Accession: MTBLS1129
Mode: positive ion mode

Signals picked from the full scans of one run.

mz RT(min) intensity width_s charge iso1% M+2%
173.928 3.30 3.6e3 354 - - -
736.384 3.31 4.2e3 1 2 83 -
406.652 3.31 2.4e3 2 2 37 -
503.908 3.31 2.3e3 2 3 78 -
602.856 3.31 3.6e3 2 2 60 -
597.567 3.32 3.7e3 2 - - -
339.070 3.32 2.2e3 4 - - -
257.975 3.32 5.3e3 7 1 25 -
274.965 3.32 3.2e3 8 - - -
597.317 3.32 2.7e3 3 - - -
159.559 3.32 2.1e3 11 - - -
247.086 3.32 2.1e3 4 - - -
987.482 3.33 2.7e3 2 - - -
195.960 3.33 2.6e3 3 - - -
987.970 3.33 2.1e3 2 - - -
272.936 3.33 1.0e4 5 - - -
779.523 3.33 6.4e3 4 - - -
952.638 3.33 3.8e3 5 - - -
216.950 3.33 2.5e3 3 - - -
952.405 3.34 3.1e3 3 - - -
952.522 3.34 3.6e3 4 - - -
236.073 3.34 3.3e3 2 - - -
779.708 3.35 5.7e3 3 - - -
678.851 3.35 8.9e3 2 2 74 -
536.278 3.35 4.2e3 2 2 62 -
952.748 3.35 3.1e3 5 - - -
465.551 3.35 2.5e3 3 3 90 -
846.076 3.35 2.4e3 5 - - -
857.472 3.36 6.3e3 4 - - -
237.002 3.36 5.8e3 3 - - -
952.872 3.36 2.5e3 2 - - -
223.990 3.36 2.2e3 3 - - -
177.953 3.37 5.2e3 3 - - -
278.024 3.37 3.5e3 9 - - -
942.390 3.37 3.3e3 2 2 99 -
324.175 3.37 2.9e3 3 - - -
641.582 3.37 2.1e3 2 - - -
271.916 3.37 2.0e3 22 - - -
341.134 3.38 4.0e3 3 - - -
274.968 3.38 2.9e3 2 - - -
998.878 3.38 3.5e3 3 - - -
112.006 3.38 3.5e3 216 - - -
494.776 3.38 2.4e3 2 - - -
260.925 3.38 2.2e3 4 - - -
218.974 3.39 4.9e3 8 - - -
940.066 3.39 4.3e3 4 - - -
274.202 3.39 3.5e3 3 - - -
307.932 3.39 2.1e3 6 - - -
195.960 3.40 2.2e3 2 - - -
922.620 3.41 3.1e3 4 - - -
282.903 3.41 3.6e3 4 - - -
922.506 3.41 2.4e3 3 - - -
221.023 3.41 2.1e3 5 - - -
279.092 3.42 7.9e3 4 - - -
754.970 3.42 4.1e3 3 - - -
216.950 3.42 2.4e3 3 - - -
755.147 3.42 3.7e3 3 - - -
236.070 3.42 3.2e3 8 - - -
282.907 3.43 3.8e3 3 - - -
257.975 3.43 5.0e3 8 - - -
873.937 3.44 4.5e3 1 2 103 -
171.992 3.44 2.6e3 10 - - -
207.126 3.44 2.3e3 3 - - -
446.966 3.44 2.3e3 1 - - -
595.614 3.44 3.3e3 3 3 95 -
241.976 3.44 3.1e3 6 - - -
707.954 3.45 9.2e3 2 3 107 -
695.302 3.45 3.8e3 2 3 109 -
115.960 3.45 3.6e3 43 - - -
195.962 3.45 2.5e3 4 - - -
720.603 3.45 2.3e3 2 - - -
760.582 3.45 2.2e3 11 - - -
702.626 3.45 2.1e3 2 3 98 -
223.990 3.46 2.2e3 5 - - -
249.918 3.46 3.0e3 12 - - -
216.947 3.47 2.2e3 2 - - -
236.999 3.47 5.5e3 8 - - -
272.936 3.48 9.8e3 2 - - -
229.139 3.48 5.4e3 8 - - -
279.910 3.48 2.1e3 10 - - -
719.710 3.49 2.5e3 2 - - -
272.933 3.49 1.0e4 8 - - -
218.151 3.49 8.4e3 3 - - -
278.027 3.49 3.6e3 2 - - -
289.922 3.49 2.3e3 2 - - -
240.968 3.50 2.0e3 16 - - -
331.208 3.50 1.0e4 4 1 17 -
219.899 3.50 3.1e3 4 - - -
309.116 3.50 2.2e3 2 - - -
98.984 3.51 3.8e3 2 - - -
205.059 3.51 3.0e3 3 - - -
183.077 3.51 2.8e3 2 - - -
299.894 3.51 2.0e3 44 - - -
100.111 3.52 6.1e3 1 - - -
77.038 3.52 6.0e3 2 - - -
192.938 3.52 4.1e3 2 - - -
361.864 3.52 2.7e3 2 - - -
339.067 3.52 2.1e3 34 - - -
168.024 3.53 5.0e3 284 - - -
282.907 3.53 4.4e3 3 - - -
229.140 3.53 3.7e3 20 - - -
171.149 3.54 3.3e3 3 - - -
249.918 3.54 2.9e3 2 - - -
82.014 3.55 6.6e3 309 - - -
126.990 3.55 6.0e3 46 - - -
712.051 3.55 2.6e3 2 3 119 -
177.951 3.56 5.8e3 75 - - -
218.974 3.56 4.5e3 2 - - -
920.153 3.56 2.0e3 2 - - -
199.187 3.56 5.2e3 129 - - -
56.966 3.56 3.9e3 164 - - -
241.979 3.56 2.8e3 3 - - -
216.950 3.56 2.3e3 3 - - -
758.569 3.56 2.2e3 8 - - -
209.200 3.57 2.4e3 3 - - -
195.960 3.57 2.4e3 4 - - -
223.990 3.58 2.1e3 5 - - -
245.917 3.58 2.9e3 6 - - -
229.942 3.58 2.1e3 5 - - -
156.041 3.59 1.1e4 294 - - -
236.999 3.59 5.8e3 18 - - -
257.975 3.59 5.1e3 17 - - -
289.926 3.60 2.3e3 4 - - -
371.266 3.60 2.1e3 7 2 53 -
204.174 3.60 2.0e3 2 - - -
171.992 3.60 2.7e3 8 - - -
696.378 3.60 2.2e3 2 - - -
894.903 3.61 8.1e3 2 - - -
894.651 3.61 7.4e3 2 2 71 -
894.394 3.61 4.1e3 3 1 60 -
904.383 3.61 2.6e3 2 - - -
890.904 3.61 2.3e3 2 - - -
900.393 3.61 2.1e3 2 - - -
900.650 3.61 2.0e3 3 - - -
218.974 3.61 5.1e3 7 - - -
904.138 3.61 3.2e3 2 - - -
885.152 3.61 2.7e3 2 2 68 -
723.710 3.61 2.6e3 2 - - -
891.158 3.61 2.3e3 2 - - -
703.578 3.62 2.6e3 10 - - -
312.035 3.62 2.0e3 2 - - -
885.414 3.62 2.0e3 2 - - -
217.104 3.62 8.1e3 3 - - -
199.131 3.62 7.8e3 2 - - -
295.048 3.62 4.7e3 3 - - -
255.010 3.62 3.6e3 15 - - -
105.032 3.62 2.3e3 2 - - -
186.220 3.62 2.1e3 2 - - -
646.575 3.63 8.3e3 3 2 46 -
646.327 3.63 6.1e3 2 2 96 -
278.027 3.63 3.5e3 3 - - -
861.762 3.63 2.9e3 3 3 78 -
272.933 3.63 9.8e3 3 - - -
312.151 3.63 6.0e3 3 - - -
758.573 3.63 2.3e3 2 - - -
736.646 3.64 2.0e3 2 - - -
234.206 3.65 4.3e3 3 - - -
219.899 3.65 3.1e3 6 - - -
216.950 3.66 2.4e3 2 - - -
216.086 3.66 2.7e3 6 - - -
703.571 3.66 2.7e3 13 - - -
239.966 3.67 9.8e3 299 - - -
260.925 3.67 2.5e3 9 - - -
709.347 3.67 2.7e3 4 3 122 -
799.105 3.67 2.6e3 3 3 99 -
697.708 3.67 2.6e3 3 - - -
696.702 3.68 5.5e3 3 3 99 -
104.009 3.68 3.9e3 159 - - -
704.359 3.68 3.0e3 2 - - -
532.266 3.68 2.8e3 3 2 72 -
307.933 3.68 2.1e3 15 - - -
884.686 3.68 3.1e3 2 - - -
532.516 3.68 2.8e3 3 2 39 -
409.110 3.68 2.4e3 3 - - -
737.412 3.68 2.4e3 2 - - -
221.020 3.68 2.3e3 3 - - -
195.960 3.69 2.3e3 6 - - -
156.984 3.69 2.2e3 48 - - -
274.968 3.70 2.8e3 5 - - -
245.917 3.70 2.7e3 3 - - -
218.151 3.71 8.3e3 28 - - -
218.977 3.71 4.7e3 3 - - -
249.918 3.71 2.9e3 8 - - -
241.976 3.71 2.8e3 2 - - -
240.965 3.72 2.1e3 3 - - -
273.951 3.72 5.0e3 10 - - -
171.991 3.73 2.4e3 3 - - -
195.966 3.73 2.4e3 3 - - -
659.345 3.74 2.1e3 3 2 81 -
282.195 3.75 3.0e3 3 - - -
282.903 3.75 3.9e3 2 - - -
326.086 3.75 3.6e3 2 - - -
90.526 3.76 5.4e3 140 - - -
264.118 3.76 3.2e3 1 - - -
171.993 3.77 2.7e3 6 - - -
241.976 3.77 2.5e3 3 - - -
260.922 3.78 2.2e3 4 - - -
759.575 3.79 2.0e3 11 - - -
289.927 3.80 2.6e3 13 - - -
229.942 3.80 2.3e3 3 - - -
223.990 3.80 2.3e3 11 - - -
218.974 3.81 4.5e3 13 - - -
274.965 3.81 2.5e3 2 - - -
204.174 3.82 6.6e3 2 - - -
278.024 3.82 3.3e3 11 - - -
144.982 3.82 3.0e3 40 - - -
440.260 3.82 2.9e3 11 - - -
216.950 3.82 2.6e3 14 - - -
186.035 3.82 2.0e3 87 - - -
810.595 3.83 2.4e3 5 - - -
279.092 3.83 8.2e3 11 - - -
315.178 3.83 5.0e3 4 - - -
758.567 3.83 4.5e3 23 - - -
216.947 3.83 2.4e3 4 - - -
260.925 3.83 2.3e3 15 - - -
256.954 3.84 4.2e3 52 - - -
204.888 3.84 2.7e3 60 - - -
195.960 3.84 2.4e3 17 - - -
229.142 3.85 3.3e3 3 - - -
389.246 3.85 3.0e3 3 - - -
169.977 3.85 2.8e3 97 - - -
245.917 3.85 2.7e3 3 - - -
734.558 3.85 2.0e3 5 - - -
754.512 3.86 3.2e3 3 - - -
759.571 3.86 2.4e3 7 - - -
273.951 3.86 4.1e3 3 - - -
219.899 3.86 3.5e3 11 - - -
241.979 3.87 2.4e3 2 - - -
249.918 3.87 2.9e3 7 - - -
204.893 3.87 2.5e3 5 - - -
255.010 3.88 3.4e3 15 - - -
282.907 3.88 3.8e3 3 - - -
237.002 3.89 4.9e3 4 - - -
278.027 3.89 3.2e3 4 - - -
236.070 3.89 2.6e3 5 - - -
289.927 3.89 2.3e3 11 - - -
257.975 3.90 4.2e3 21 - - -
71.953 3.90 2.1e3 32 - - -
215.924 3.90 2.1e3 7 - - -
274.968 3.91 2.6e3 5 - - -
229.139 3.91 3.1e3 10 - - -
786.590 3.92 4.6e3 4 - - -
399.769 3.92 3.6e3 26 - - -
216.083 3.92 2.1e3 5 - - -
273.951 3.93 4.1e3 2 - - -
784.580 3.93 3.3e3 10 - - -
241.976 3.93 2.4e3 4 - - -
219.899 3.94 3.1e3 7 - - -
176.553 3.94 4.1e3 38 - - -
787.598 3.96 3.4e3 2 - - -
273.951 3.97 3.9e3 2 - - -
154.992 3.97 2.5e3 3 - - -
786.597 3.97 5.9e3 17 - - -
883.350 3.97 2.4e3 3 - - -
808.572 3.97 2.4e3 4 - - -
760.582 3.98 1.0e4 23 1 41 -
808.584 3.98 2.6e3 4 - - -
787.608 3.99 3.0e3 2 - - -
218.977 4.00 3.7e3 3 - - -
810.597 4.00 3.4e3 11 - - -
273.953 4.01 9.3e3 4 - - -
783.574 4.02 2.8e3 3 - - -
236.070 4.03 2.4e3 17 - - -
225.911 4.03 2.2e3 14 - - -
412.778 4.03 2.1e3 21 - - -
233.077 4.04 2.1e3 5 - - -
278.024 4.05 2.7e3 6 - - -
788.621 4.05 2.7e3 11 - - -
126.991 4.06 4.8e3 11 - - -
787.595 4.06 2.7e3 3 - - -
216.086 4.07 2.0e3 5 - - -
768.544 4.07 2.1e3 3 - - -
56.968 4.08 2.7e3 3 - - -
229.139 4.08 2.5e3 2 - - -
218.977 4.09 3.4e3 3 - - -
279.092 4.10 8.6e3 15 - - -
758.563 4.11 3.0e3 4 - - -
255.942 4.12 1.0e4 3 - - -
229.142 4.12 2.6e3 2 - - -
787.604 4.12 2.4e3 3 - - -
273.098 4.12 2.5e3 2 - - -
296.116 4.13 9.7e3 2 - - -
366.138 4.13 3.1e3 20 - - -
278.027 4.13 2.7e3 3 - - -
148.562 4.13 2.5e3 2 - - -
314.126 4.13 2.4e3 1 - - -
299.110 4.13 7.4e3 3 - - -
195.960 4.13 2.3e3 16 - - -
786.604 4.14 4.5e3 3 - - -
761.577 4.14 2.8e3 3 - - -
782.558 4.14 2.3e3 3 - - -
272.936 4.14 7.5e3 3 - - -
761.590 4.15 2.5e3 3 - - -
255.010 4.15 3.5e3 3 - - -
512.196 4.15 3.2e3 16 - - -
627.535 4.16 2.4e3 16 - - -
782.573 4.16 2.1e3 3 - - -
375.232 4.17 6.0e3 2 - - -
786.602 4.17 2.7e3 3 - - -
229.142 4.18 2.9e3 2 - - -
758.562 4.18 2.2e3 2 - - -
260.925 4.18 2.2e3 6 - - -
247.894 4.18 2.0e3 3 - - -
752.557 4.19 2.5e3 6 - - -
213.144 4.20 4.3e3 3 - - -
786.593 4.20 3.0e3 13 - - -
357.138 4.21 4.7e3 4 - - -
219.899 4.21 3.6e3 11 - - -
255.010 4.21 3.5e3 7 - - -
449.201 4.21 2.5e3 2 - - -
376.198 4.21 2.2e3 1 - - -
493.168 4.21 2.1e3 1 - - -
256.954 4.22 3.5e3 13 - - -
216.086 4.22 2.2e3 7 - - -
266.170 4.23 3.4e3 2 - - -
605.546 4.23 2.0e3 4 - - -
307.182 4.24 3.6e3 3 - - -
344.872 4.24 3.1e3 5 - - -
279.092 4.25 8.7e3 4 - - -
260.922 4.25 2.0e3 3 - - -
257.979 4.25 3.6e3 3 - - -
373.218 4.26 2.9e3 3 - - -
314.134 4.26 3.0e3 2 - - -
274.965 4.27 2.3e3 4 - - -
187.125 4.27 6.8e3 3 - - -
435.168 4.27 4.8e3 2 - - -
290.074 4.27 3.6e3 3 - - -
481.142 4.27 3.0e3 2 - - -
479.143 4.27 2.9e3 2 - - -
437.164 4.28 2.9e3 2 - - -
260.925 4.28 2.3e3 6 - - -
202.216 4.29 8.2e3 2 - - -
279.096 4.29 7.9e3 2 - - -
154.990 4.29 2.5e3 34 - - -
272.936 4.30 8.2e3 6 - - -
217.107 4.30 2.1e3 4 - - -
245.135 4.31 2.8e3 3 - - -
245.914 4.31 2.4e3 8 - - -
216.086 4.31 2.2e3 3 - - -
249.918 4.32 3.3e3 25 - - -
163.075 4.32 3.0e3 3 - - -
758.570 4.32 2.3e3 11 - - -
247.894 4.32 2.1e3 2 - - -
279.092 4.33 8.4e3 5 - - -
221.020 4.33 2.2e3 2 - - -
282.903 4.34 3.7e3 11 - - -
274.968 4.34 2.2e3 4 - - -
289.927 4.34 2.5e3 12 - - -
233.077 4.34 2.2e3 3 - - -
126.990 4.35 4.9e3 7 - - -
216.951 4.35 3.0e3 22 - - -
217.104 4.35 2.1e3 2 - - -
195.966 4.35 2.0e3 5 - - -
218.151 4.35 6.3e3 17 - - -
278.024 4.35 3.0e3 5 - - -
199.187 4.36 6.6e3 82 - - -
216.947 4.36 2.7e3 5 - - -
216.086 4.36 2.2e3 2 - - -
229.139 4.37 3.2e3 13 - - -
126.994 4.37 4.8e3 5 - - -
257.975 4.38 4.0e3 13 - - -
244.229 4.38 3.0e3 2 - - -
256.954 4.39 3.8e3 13 - - -
163.075 4.39 4.0e3 3 - - -
195.957 4.39 2.1e3 2 - - -
245.135 4.40 4.9e3 3 - - -
323.083 4.40 2.7e3 3 - - -
272.936 4.41 8.5e3 5 - - -
216.101 4.41 5.4e3 2 - - -
344.876 4.41 2.9e3 10 - - -
156.984 4.41 2.1e3 36 - - -
272.933 4.42 8.5e3 5 - - -
217.104 4.42 2.6e3 4 - - -
204.891 4.42 2.5e3 7 - - -
218.154 4.43 5.8e3 3 - - -
210.186 4.43 4.1e3 3 - - -
126.990 4.43 5.3e3 8 - - -
218.977 4.45 3.8e3 4 - - -
236.070 4.45 2.5e3 15 - - -
229.142 4.45 3.1e3 3 - - -
603.531 4.46 2.9e3 23 - - -
278.024 4.46 2.9e3 4 - - -
171.992 4.46 2.7e3 42 - - -
237.002 4.46 4.9e3 4 - - -
154.005 4.47 3.1e3 54 - - -
245.917 4.47 2.6e3 6 - - -
278.027 4.48 3.0e3 4 - - -
229.139 4.48 3.2e3 2 - - -
225.911 4.48 3.1e3 23 - - -
657.231 4.49 2.4e3 12 - - -
216.086 4.49 2.2e3 2 - - -
236.999 4.50 5.5e3 8 - - -
192.139 4.51 2.9e3 4 - - -
247.891 4.51 2.1e3 7 - - -
316.050 4.51 9.8e3 2 - - -
318.873 4.51 8.8e3 2 - - -
273.954 4.51 6.2e3 13 - - -
100.111 4.51 5.2e3 1 - - -
218.974 4.52 3.7e3 2 - - -
245.917 4.52 2.5e3 3 - - -
